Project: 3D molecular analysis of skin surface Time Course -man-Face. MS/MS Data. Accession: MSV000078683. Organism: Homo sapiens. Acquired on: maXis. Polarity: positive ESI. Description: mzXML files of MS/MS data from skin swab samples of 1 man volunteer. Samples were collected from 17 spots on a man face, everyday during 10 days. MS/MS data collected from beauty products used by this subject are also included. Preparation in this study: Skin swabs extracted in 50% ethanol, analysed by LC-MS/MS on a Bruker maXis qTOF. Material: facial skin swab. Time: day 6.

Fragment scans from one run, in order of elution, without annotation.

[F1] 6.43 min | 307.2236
MZ,Intensity
307.224,100.0
295.150,13.5
271.913,14.8
249.255,14.8
243.203,16.1
242.071,16.7
189.160,14.5
174.118,13.8
174.000,14.1
139.005,13.2

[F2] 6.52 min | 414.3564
MZ,Intensity
414.361,100.0
412.222,12.4
403.260,11.1
371.162,14.4
361.829,10.4
314.156,10.2
297.181,12.6
287.165,11.3
224.146,10.6
151.963,13.3

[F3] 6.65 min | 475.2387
MZ,Intensity
475.243,100.0
473.350,18.9
451.276,18.9
444.277,15.0
435.307,15.6
425.275,14.0
424.268,18.3
407.191,16.3
366.250,19.6
179.114,15.6

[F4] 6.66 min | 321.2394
MZ,Intensity
321.242,100.0
319.223,16.8
303.184,3.7
281.110,4.0
263.095,3.8
259.928,3.8
179.080,3.8
162.924,3.9
158.978,3.8
151.120,3.6

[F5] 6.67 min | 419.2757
MZ,Intensity
419.276,100.0
417.299,7.0
377.221,6.7
373.315,6.2
349.653,7.1
321.237,9.9
263.234,6.8
253.252,6.4
236.297,9.2
171.062,7.1

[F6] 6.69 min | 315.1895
MZ,Intensity
315.191,100.0
313.211,15.2
297.239,7.1
271.167,12.1
259.158,7.6
241.205,7.1
224.208,6.9
223.210,7.9
205.201,7.7
107.008,6.6

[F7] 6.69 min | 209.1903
MZ,Intensity
209.193,100.0
191.179,30.7
191.142,23.9
167.145,20.2
149.132,27.5
121.102,22.0
109.108,21.6
107.083,20.6
105.860,21.6
99.080,20.2

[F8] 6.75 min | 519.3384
MZ,Intensity
519.334,57.9
517.370,22.9
516.369,12.1
340.186,14.0
295.160,13.7
291.156,13.7
283.158,23.2
272.171,20.8
271.165,100.0
267.712,13.2

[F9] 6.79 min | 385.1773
MZ,Intensity
385.176,100.0
383.306,24.0
383.276,31.8
383.180,82.3
382.291,27.1
369.797,24.0
346.081,22.9
317.201,22.9
271.161,35.9
211.838,23.4

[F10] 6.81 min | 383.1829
MZ,Intensity
383.183,100.0
380.362,7.0
317.202,13.1
314.950,7.3
313.218,7.0
291.172,7.5
271.167,12.3
254.155,7.8
250.904,6.3
129.007,6.7

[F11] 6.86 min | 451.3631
MZ,Intensity
451.364,48.4
449.762,44.3
449.259,89.4
383.186,100.0
351.244,54.1
348.246,55.8
297.229,44.3
283.168,45.9
213.233,46.7
133.084,62.3

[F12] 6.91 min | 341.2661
MZ,Intensity
341.264,100.0
339.251,29.5
339.137,9.4
336.412,8.9
301.129,7.1
298.176,7.7
235.142,6.4
161.209,6.9
109.106,6.8
99.880,9.1

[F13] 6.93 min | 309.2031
MZ,Intensity
309.205,100.0
307.220,25.9
307.155,9.0
293.246,9.4
291.154,10.2
267.748,9.2
220.026,9.4
188.070,8.2
163.151,9.4
97.968,10.8

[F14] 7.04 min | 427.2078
MZ,Intensity
427.212,100.0
425.282,3.8
425.211,8.1
424.754,3.5
424.269,7.8
384.698,4.8
370.004,3.6
347.253,3.6
311.207,3.7
142.938,7.8

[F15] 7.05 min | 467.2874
MZ,Intensity
467.292,100.0
465.275,67.2
426.203,24.7
409.161,22.6
348.240,21.5
294.118,21.5
256.239,24.2
224.203,22.0
123.119,22.0
122.062,28.5

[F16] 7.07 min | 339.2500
MZ,Intensity
339.252,100.0
337.237,9.6
297.239,6.0
295.225,5.7
273.181,5.4
270.137,6.2
262.063,6.7
169.120,5.5
169.055,5.2
120.899,5.2

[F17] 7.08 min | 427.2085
MZ,Intensity
427.210,100.0
425.282,13.0
424.286,7.7
386.151,8.6
301.264,9.2
292.727,9.8
235.166,8.2
151.090,8.2
142.937,7.7
105.078,7.9

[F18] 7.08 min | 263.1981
MZ,Intensity
263.198,100.0
261.125,19.3
241.115,18.7
240.084,18.1
231.215,26.5
229.198,33.7
221.158,21.1
205.122,17.5
194.114,21.7
94.069,20.5

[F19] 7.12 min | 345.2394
MZ,Intensity
345.242,100.0
325.281,16.1
285.173,11.8
269.259,9.4
253.176,12.4
252.234,9.2
250.939,10.4
234.230,10.8
225.151,9.6
177.161,14.3

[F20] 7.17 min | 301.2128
MZ,Intensity
301.214,100.0
299.308,9.0
283.268,10.3
217.197,19.6
215.091,9.5
199.160,9.5
189.127,25.9
165.160,9.5
158.988,11.8
94.075,11.1

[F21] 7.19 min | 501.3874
MZ,Intensity
499.372,6.0
498.369,4.7
483.897,3.0
275.190,3.2
274.183,13.5
273.179,100.0

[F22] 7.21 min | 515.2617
MZ,Intensity
515.263,100.0
513.354,20.5
415.287,2.5
411.307,3.1
371.283,2.9
303.267,2.6
289.159,3.5
281.245,2.9
229.020,2.6
142.940,12.7

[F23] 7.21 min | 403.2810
MZ,Intensity
403.284,100.0
401.318,26.9
400.314,30.6
362.284,17.7
358.302,15.9
336.116,17.3
301.295,15.9
289.284,17.3
270.975,16.6
234.096,16.2

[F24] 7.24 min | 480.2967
MZ,Intensity
480.295,100.0
478.781,34.2
478.282,35.4
439.307,14.0
365.275,16.7
342.227,17.6
318.173,14.0
265.217,13.7
239.123,15.2
97.061,13.4

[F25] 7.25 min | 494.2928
MZ,Intensity
494.293,100.0
491.305,12.5
458.787,11.2
458.283,14.7
414.324,32.1
413.383,12.1
413.321,85.5
392.266,10.3
386.238,12.3
238.023,9.9

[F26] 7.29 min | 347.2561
MZ,Intensity
347.255,100.0
345.239,40.3
328.260,36.7
313.274,24.5
262.250,20.4
258.221,23.5
252.136,24.5
231.137,23.0
198.226,29.1
112.030,27.1

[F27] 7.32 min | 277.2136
MZ,Intensity
275.027,56.5
274.084,58.0
273.152,100.0
215.045,58.0
204.057,59.4
183.132,56.5
173.135,73.9
157.119,79.7
144.139,60.9
105.063,56.5

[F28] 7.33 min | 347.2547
MZ,Intensity
347.254,100.0
345.239,40.6
345.186,14.1
314.019,13.1
313.268,12.9
309.241,8.8
289.112,12.1
284.222,9.6
245.792,10.9
218.971,10.1

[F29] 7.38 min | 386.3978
MZ,Intensity
386.399,100.0
370.403,3.9
369.391,17.0
368.386,45.1
350.376,5.7
340.781,3.9
338.381,6.2
188.990,3.7
95.083,5.2
95.056,3.8

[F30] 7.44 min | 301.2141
MZ,Intensity
301.215,27.9
299.195,100.0
272.236,8.7
265.253,7.6
265.197,7.6
261.248,7.9
229.225,8.0
211.201,7.1
209.218,7.6
121.978,7.1

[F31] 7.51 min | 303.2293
MZ,Intensity
303.230,100.0
301.213,7.3
301.140,8.5
283.259,14.9
283.226,6.0
238.228,6.7
237.224,9.8
220.220,7.4
219.210,13.1
135.112,8.6

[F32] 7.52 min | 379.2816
MZ,Intensity
379.281,100.0
377.322,17.5
377.284,7.5
376.316,7.4
376.165,5.4
358.192,7.4
340.006,5.8
295.683,6.2
265.097,5.6
193.770,6.2

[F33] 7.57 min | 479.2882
MZ,Intensity
479.291,100.0
477.327,4.3
476.818,2.9
340.175,2.7
291.248,3.5
283.264,5.9
252.822,2.4
241.091,2.6
239.249,2.4
117.110,2.6

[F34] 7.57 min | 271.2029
MZ,Intensity
271.203,100.0
269.248,16.5
255.198,16.1
220.209,15.3
198.944,16.5
167.146,22.0
158.068,16.5
153.123,18.4
135.118,14.5
126.099,14.9

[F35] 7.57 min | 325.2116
MZ,Intensity
325.211,100.0
323.277,8.7
323.246,7.5
303.885,7.9
285.183,10.6
237.217,10.2
227.184,9.4
203.182,9.2
151.811,7.5
149.135,8.7

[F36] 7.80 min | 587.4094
MZ,Intensity
587.413,100.0
585.339,9.0
584.380,25.4
493.396,9.2
430.347,8.3
313.210,9.6
301.216,26.1
177.112,8.2
133.086,8.7
112.059,8.0

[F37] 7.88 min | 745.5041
MZ,Intensity
745.515,100.0
742.965,16.6
738.869,14.1
698.772,16.9
676.405,14.5
671.899,15.1
610.915,13.5
466.724,12.0
261.143,13.2
158.968,16.6

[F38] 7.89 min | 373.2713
MZ,Intensity
373.272,100.0
371.258,12.1
371.219,12.9
371.168,15.5
369.116,15.2
368.745,11.8
335.260,12.1
328.245,17.0
284.061,13.5
189.829,13.2

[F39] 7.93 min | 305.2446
MZ,Intensity
305.245,100.0
303.715,25.7
303.195,13.5
289.247,14.5
265.261,20.6
263.199,20.1
205.893,13.5
195.128,18.7
135.084,25.2
115.056,17.3

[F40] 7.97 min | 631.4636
MZ,Intensity
631.464,100.0
628.874,24.1
516.503,24.1
363.391,20.4
353.287,21.3
349.263,20.4
333.200,20.8
327.232,28.2
273.208,28.2
265.165,19.0

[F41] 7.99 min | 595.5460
MZ,Intensity
595.550,100.0
584.909,24.6
577.533,53.8
363.251,24.6
328.228,34.7
327.228,69.3
288.151,26.1
226.950,24.6
121.070,29.6
101.047,29.2

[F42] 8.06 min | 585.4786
MZ,Intensity
583.547,35.7
583.393,31.3
582.870,28.1
582.363,81.6
581.850,43.8
575.159,28.1
519.806,26.0
316.229,59.5
315.224,100.0
302.218,26.5

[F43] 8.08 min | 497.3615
MZ,Intensity
497.354,100.0
495.335,35.3
466.821,34.7
455.121,41.3
439.317,85.4
381.277,83.3
362.932,34.7
226.948,66.0
218.117,33.3
87.956,32.7

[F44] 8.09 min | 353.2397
MZ,Intensity
353.245,100.0
349.317,38.3
332.354,39.2
332.299,40.0
331.301,87.5
315.293,34.2
315.235,34.2
313.303,87.5
248.922,44.2
224.212,37.5

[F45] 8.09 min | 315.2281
MZ,Intensity
315.225,100.0
290.270,15.4
273.264,14.6
272.274,17.1
226.857,14.2
183.143,7.7
181.094,23.6

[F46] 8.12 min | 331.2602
MZ,Intensity
331.260,100.0
329.176,17.7
314.295,21.7
289.278,25.7
247.252,20.6
227.178,25.1
219.218,21.7
218.868,18.9
143.087,20.0
125.131,26.9

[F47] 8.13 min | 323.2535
MZ,Intensity
323.257,100.0
321.259,11.6
321.161,13.6
321.123,11.3
321.087,10.8
305.253,13.0
287.088,10.8
255.058,12.5
195.105,13.6
178.987,11.6

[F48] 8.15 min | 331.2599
MZ,Intensity
331.259,100.0
329.248,34.3
329.183,29.6
326.754,18.5
311.302,29.6
248.241,17.6
174.058,44.4
152.201,33.3
140.105,30.6
101.901,5.6

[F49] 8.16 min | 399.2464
MZ,Intensity
399.249,100.0
397.297,91.7
376.799,33.1
339.126,24.9
329.220,26.0
327.226,23.7
279.930,23.7
260.018,26.6
228.963,23.7
189.785,26.0

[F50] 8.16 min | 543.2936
MZ,Intensity
543.293,100.0
540.345,30.4
539.851,23.2
481.187,21.7
477.209,26.3
439.324,20.6
347.204,21.7
281.264,22.7
235.139,20.6
142.942,26.8

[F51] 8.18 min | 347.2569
MZ,Intensity
347.260,100.0
345.282,23.8
345.179,31.9
345.005,13.7
309.244,23.8
307.256,10.6
305.253,16.2
272.971,29.4
255.023,9.4
128.942,28.1

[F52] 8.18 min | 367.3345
MZ,Intensity
367.330,100.0
365.261,73.0
365.142,27.0
307.259,29.2
257.217,40.9
241.205,37.2
185.128,26.3
147.118,34.3
145.101,32.8
106.056,40.9

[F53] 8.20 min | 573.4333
MZ,Intensity
573.435,100.0
570.686,9.0
570.394,13.4
554.030,7.2
548.227,6.8
537.312,8.7
505.360,7.0
483.434,7.0
317.169,7.6
313.205,7.5

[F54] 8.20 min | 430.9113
MZ,Intensity
429.290,20.0
428.347,21.1
410.438,21.1
365.302,21.7
365.142,26.1
335.256,21.7
226.953,100.0
159.078,29.4
158.963,20.0
124.040,27.8

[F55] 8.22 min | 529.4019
MZ,Intensity
529.407,100.0
527.339,6.6
515.053,6.7
495.836,6.9
494.436,6.1
465.375,6.1
459.205,9.0
347.175,7.6
261.069,7.5
247.133,6.4

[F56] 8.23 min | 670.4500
MZ,Intensity
670.458,100.0
668.740,23.4
667.387,21.8
648.387,21.8
635.855,18.7
625.046,18.2
586.831,17.5
553.338,21.8
428.281,19.4
341.253,17.5

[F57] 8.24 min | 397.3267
MZ,Intensity
397.326,100.0
345.867,7.7
338.149,7.5
329.267,9.4
327.215,8.3
316.992,8.6
283.029,8.6
203.030,7.7
131.080,9.6
111.065,10.6

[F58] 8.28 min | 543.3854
MZ,Intensity
543.381,100.0
540.861,27.0
524.677,22.8
524.000,28.1
506.327,22.8
477.211,39.2
404.921,23.3
344.258,26.5
291.234,27.0
270.985,22.2

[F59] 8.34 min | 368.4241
MZ,Intensity
368.424,100.0
360.774,11.8
351.318,12.9
329.243,9.9
303.219,14.0
299.188,10.5
233.171,10.8
185.884,11.3
181.078,13.4
125.128,12.4

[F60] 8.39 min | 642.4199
MZ,Intensity
642.421,100.0
640.459,8.5
639.910,10.5
636.401,7.5
631.430,8.8
618.706,12.2
506.313,9.4
441.228,7.5
431.673,9.8
296.173,9.8
